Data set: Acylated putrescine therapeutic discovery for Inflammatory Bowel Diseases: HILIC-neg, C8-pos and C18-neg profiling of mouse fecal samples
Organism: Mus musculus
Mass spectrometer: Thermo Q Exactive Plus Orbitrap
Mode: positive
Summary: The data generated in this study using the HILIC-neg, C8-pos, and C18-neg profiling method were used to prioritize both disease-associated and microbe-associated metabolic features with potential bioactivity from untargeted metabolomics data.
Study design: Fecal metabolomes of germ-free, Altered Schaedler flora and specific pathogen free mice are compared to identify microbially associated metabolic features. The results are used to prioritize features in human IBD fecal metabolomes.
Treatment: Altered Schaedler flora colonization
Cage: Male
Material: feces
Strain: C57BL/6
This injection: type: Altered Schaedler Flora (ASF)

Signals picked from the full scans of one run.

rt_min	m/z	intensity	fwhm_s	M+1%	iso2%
8.80	665.749	2.8e5	7	-	-
8.81	817.612	8.7e5	8	79	-
8.81	665.498	4.5e5	9	-	-
8.81	836.620	7.8e5	9	-	-
8.81	712.776	3.1e5	6	-	-
8.81	602.482	3.0e5	5	-	-
8.81	693.564	2.7e5	5	58	-
8.82	617.467	6.7e5	9	105	-
8.82	881.319	2.4e5	6	-	-
8.82	665.533	7.8e5	4	43	11
8.82	742.575	1.3e6	4	42	-
8.82	700.528	7.6e5	4	45	-
8.82	850.556	2.9e5	2	54	-
8.83	653.990	3.9e5	5	126	-
8.83	664.997	3.6e5	10	-	-
8.83	476.446	3.5e5	3	39	-
8.83	811.605	2.8e5	6	-	-
8.83	618.218	3.9e5	9	-	-
8.83	713.028	2.3e5	8	-	-
8.84	724.527	8.3e5	3	50	12
8.84	744.590	6.0e5	5	42	-
8.84	810.602	5.6e5	6	-	-
8.84	763.595	4.9e5	4	-	-
8.84	779.564	2.7e5	5	-	-
8.84	865.974	2.7e5	7	122	-
8.84	720.545	2.3e5	4	-	-
8.85	599.503	1.2e6	4	-	-
8.85	617.717	9.2e5	8	-	-
8.85	817.277	6.7e5	8	-	-
8.85	654.240	6.2e5	5	50	-
8.85	701.770	3.3e5	7	47	-
8.85	675.567	1.3e6	5	55	13
8.85	851.969	4.1e5	6	-	-
8.85	738.295	2.4e5	2	-	-
8.86	768.583	9.5e5	4	-	-
8.86	692.405	7.4e5	3	75	-
8.86	701.466	3.3e5	3	46	-
8.86	660.578	2.8e5	5	48	36
8.86	600.506	6.6e5	4	18	-
8.86	566.552	4.4e5	4	49	-
8.86	678.545	4.2e5	3	52	-
8.86	683.503	3.9e5	6	41	-
8.86	716.618	2.8e5	4	51	-
8.86	852.302	2.5e5	5	-	-
8.86	642.982	4.8e5	6	97	-
8.86	691.265	2.6e5	6	-	-
8.86	537.489	2.4e5	10	-	-
8.87	628.590	2.3e5	3	42	-
8.87	643.233	6.6e5	6	44	-
8.87	679.506	3.5e5	5	126	-
8.87	692.562	2.6e5	4	-	-
8.87	514.519	2.4e5	4	-	-
8.87	701.520	2.3e5	3	-	-
8.88	642.505	8.4e5	5	-	-
8.88	690.512	2.6e5	5	-	-
8.88	632.228	8.4e5	8	-	-
8.88	851.299	3.0e5	7	-	-
8.89	423.399	3.5e5	4	-	-
8.89	702.022	3.2e5	7	-	-
8.89	816.590	3.2e5	4	-	-
8.90	679.757	4.5e5	5	51	-
8.90	691.015	4.0e5	7	-	-
8.90	632.729	3.8e5	8	-	-
8.90	836.958	6.6e5	8	19	-
8.90	772.630	6.4e5	3	54	-
8.90	366.140	5.4e5	7	-	-
8.90	690.764	4.2e5	6	-	-
8.90	653.550	2.8e5	6	-	-
8.90	842.672	1.1e6	3	53	18
8.90	631.977	7.9e5	7	-	-
8.90	705.413	6.9e5	4	60	-
8.90	602.427	6.2e5	6	24	-
8.90	851.635	4.1e5	7	-	-
8.90	385.383	3.7e5	6	-	-
8.90	584.525	3.1e5	4	51	-
8.90	727.539	2.7e5	1	-	-
8.91	591.441	3.0e5	6	-	-
8.91	589.480	2.6e5	5	36	-
8.91	837.293	5.5e5	7	-	-
8.91	804.656	2.5e5	5	50	-
8.91	727.288	2.4e5	2	-	-
8.92	826.639	5.0e5	4	41	-
8.92	748.586	2.9e5	4	51	-
8.92	814.507	2.8e5	5	-	-
8.92	588.535	2.4e5	5	44	-
8.92	668.751	4.3e5	8	-	-
8.92	669.002	3.5e5	7	-	-
8.92	705.526	2.8e5	6	-	-
8.92	716.282	2.5e5	5	65	-
8.94	657.995	4.1e5	5	-	-
8.94	763.569	3.5e5	3	47	-
8.94	668.499	2.9e5	7	53	-
8.94	622.541	2.6e5	4	-	-
8.94	669.252	2.3e5	7	-	-
8.95	657.744	4.2e5	6	46	-
8.95	750.543	4.0e5	4	50	-
8.95	627.497	3.1e5	4	-	-
8.95	572.525	2.9e5	6	40	-
8.95	613.423	8.7e5	5	41	-
8.95	554.551	4.3e5	4	-	-
8.95	577.481	3.8e5	5	47	-
8.95	610.484	3.1e5	5	43	-
8.97	545.491	7.3e5	4	38	8
8.97	505.498	6.2e5	4	-	-
8.97	408.309	5.9e5	14	-	-
8.97	449.154	4.1e5	14	27	-
8.97	769.594	2.8e5	5	-	-
8.97	563.504	7.1e5	4	39	10
8.97	580.531	3.5e5	4	45	-
8.97	726.544	2.8e5	6	-	-
8.97	876.572	2.7e5	4	46	-
8.97	657.495	2.3e5	7	43	-
8.98	694.268	3.5e5	5	-	-
8.98	694.519	2.5e5	6	-	-
8.98	353.266	6.2e5	15	-	-
8.98	381.298	4.9e5	9	-	-
8.98	646.989	4.7e5	9	-	-
8.98	306.277	4.6e5	14	-	-
8.98	720.591	4.2e5	4	43	-
8.98	718.574	3.3e5	4	39	-
8.98	278.246	2.5e5	7	22	-
8.98	770.606	2.4e5	6	43	-
8.98	705.274	2.3e5	7	-	-
8.99	676.529	3.3e5	4	37	-
8.99	568.567	3.2e5	6	-	-
8.99	647.239	3.0e5	7	-	-
8.99	590.549	2.8e5	3	38	-
9.00	768.554	5.1e5	4	42	-
9.00	852.655	2.3e5	4	-	-
9.01	646.738	6.8e5	6	-	-
9.01	856.305	5.2e5	7	-	-
9.01	646.487	4.4e5	7	32	-
9.01	683.262	3.7e5	4	44	-
9.02	737.554	5.9e5	4	-	-
9.02	856.640	3.5e5	7	-	-
9.02	732.599	2.7e5	3	46	-
9.03	738.558	2.7e5	4	-	-
9.03	651.568	4.0e5	4	64	-
9.03	855.971	2.7e5	9	-	-
9.04	337.273	1.1e6	4	21	-
9.04	774.601	4.9e5	5	53	16
9.04	593.515	4.4e5	4	41	-
9.04	983.876	8.0e5	3	71	25
9.04	614.554	3.6e5	5	33	32
9.05	634.573	2.4e5	4	-	-
9.05	672.254	3.1e5	7	-	-
9.05	683.010	2.5e5	5	-	-
9.06	612.591	3.7e5	4	36	-
9.06	672.504	2.9e5	5	-	-
9.07	490.426	4.6e5	2	38	-
9.07	699.413	4.5e5	4	95	-
9.07	366.140	3.0e5	5	-	-
9.07	369.352	2.7e5	1	34	-
9.07	495.418	6.7e5	4	37	-
9.07	504.478	3.5e5	3	30	-
9.07	565.567	1.1e6	4	41	9
9.07	875.653	2.5e5	8	37	-
9.08	790.560	3.2e5	7	43	-
9.09	660.998	3.0e5	7	42	-
9.09	661.750	2.5e5	8	-	-
9.11	746.606	7.2e5	5	43	-
9.11	592.449	3.0e5	4	-	-
9.11	744.591	1.1e6	4	48	-
9.11	399.399	6.3e5	5	34	-
9.11	828.521	5.5e5	3	57	18
9.11	661.499	3.7e5	7	-	-
9.12	569.434	3.5e5	3	40	-
9.12	762.601	9.8e5	4	51	14
9.12	475.415	9.5e5	4	36	-
9.12	661.248	4.9e5	9	-	-
9.12	419.352	4.3e5	4	-	-
9.12	589.531	2.7e5	3	45	-
9.12	687.017	2.7e5	3	-	-
9.12	531.477	2.5e5	5	49	-
9.12	672.003	2.2e5	9	-	-
9.13	656.619	6.1e5	4	48	-
9.14	812.617	1.3e6	5	48	-
9.14	369.352	2.9e5	1	-	-
9.14	758.614	1.0e6	3	45	16
9.14	578.531	3.1e5	4	46	-
9.14	770.569	2.9e5	4	-	-
9.15	677.583	3.7e5	3	68	-
9.15	624.500	2.3e5	6	-	-
9.15	674.440	3.4e5	4	48	-
9.15	654.604	2.4e5	3	-	-
9.15	734.295	2.3e5	2	-	-
9.16	619.530	1.3e6	4	39	9
9.16	339.289	1.2e6	4	27	-
9.16	337.274	1.1e6	4	22	-
9.16	703.483	2.6e5	3	42	-
9.16	675.508	3.6e5	4	101	-
9.17	1000.789	4.9e5	4	-	-
9.17	736.544	5.6e5	4	68	-
9.17	708.510	4.9e5	4	-	-
9.18	735.591	3.4e5	4	-	-
9.18	762.560	3.2e5	5	-	-
9.18	674.942	3.2e5	4	-	-
9.18	327.078	2.7e5	4	-	-
9.18	601.559	2.3e5	6	-	-
9.18	1001.792	3.3e5	4	-	-
